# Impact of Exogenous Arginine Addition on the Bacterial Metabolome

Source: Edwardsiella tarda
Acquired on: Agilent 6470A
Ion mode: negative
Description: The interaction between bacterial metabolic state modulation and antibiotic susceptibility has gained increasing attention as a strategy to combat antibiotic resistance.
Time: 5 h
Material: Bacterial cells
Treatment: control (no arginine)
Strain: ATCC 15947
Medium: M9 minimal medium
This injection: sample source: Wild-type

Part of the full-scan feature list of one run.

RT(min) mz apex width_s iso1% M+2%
9.04 224.8210 2.6e6 8 - -
9.04 116.5706 2.2e6 7 - -
9.04 265.9322 1.2e6 5 - -
9.05 103.3971 4.3e6 4 - -
9.05 463.6223 3.6e6 4 - -
9.05 224.8239 2.7e6 7 - -
9.05 873.5098 2.6e6 7 - -
9.05 232.3910 2.3e6 5 - -
9.05 232.6424 1.3e6 3 - -
9.05 103.5087 1.1e6 4 - -
9.06 422.2658 4.1e6 2 - -
9.06 196.0370 2.8e6 5 - -
9.06 221.6309 1.4e6 5 - -
9.07 506.2867 3.4e6 5 - -
9.07 224.8167 1.6e6 5 - -
9.07 943.5810 5.4e6 4 62 -
9.07 872.5063 5.2e6 7 - -
9.07 1351.8075 5.1e6 5 85 40
9.07 110.4941 4.1e6 6 - -
9.07 465.2309 2.5e6 3 - -
9.07 363.1938 1.8e6 7 - -
9.07 622.3101 1.3e6 4 - -
9.07 110.6105 1.1e6 5 - -
9.07 119.5732 6.2e5 3 - -
9.08 900.5383 4.4e6 5 66 -
9.08 1091.6180 4.0e6 5 66 -
9.08 110.6287 1.0e6 5 - -
9.09 519.1648 1.3e6 4 - -
9.09 424.2188 1.2e6 5 - -
9.10 520.3028 3.3e6 4 - -
9.10 464.4879 2.1e6 3 - -
9.10 294.1820 2.1e6 12 - -
9.10 507.2711 1.6e6 8 - -
9.10 569.3350 1.2e6 4 - -
9.10 549.2548 1.2e6 2 - -
9.10 131.9458 8.4e5 10 - -
9.10 156.8337 7.0e5 5 - -
9.11 829.4645 4.0e6 6 44 -
9.11 421.8006 2.3e6 6 - -
9.11 156.5827 2.2e6 5 - -
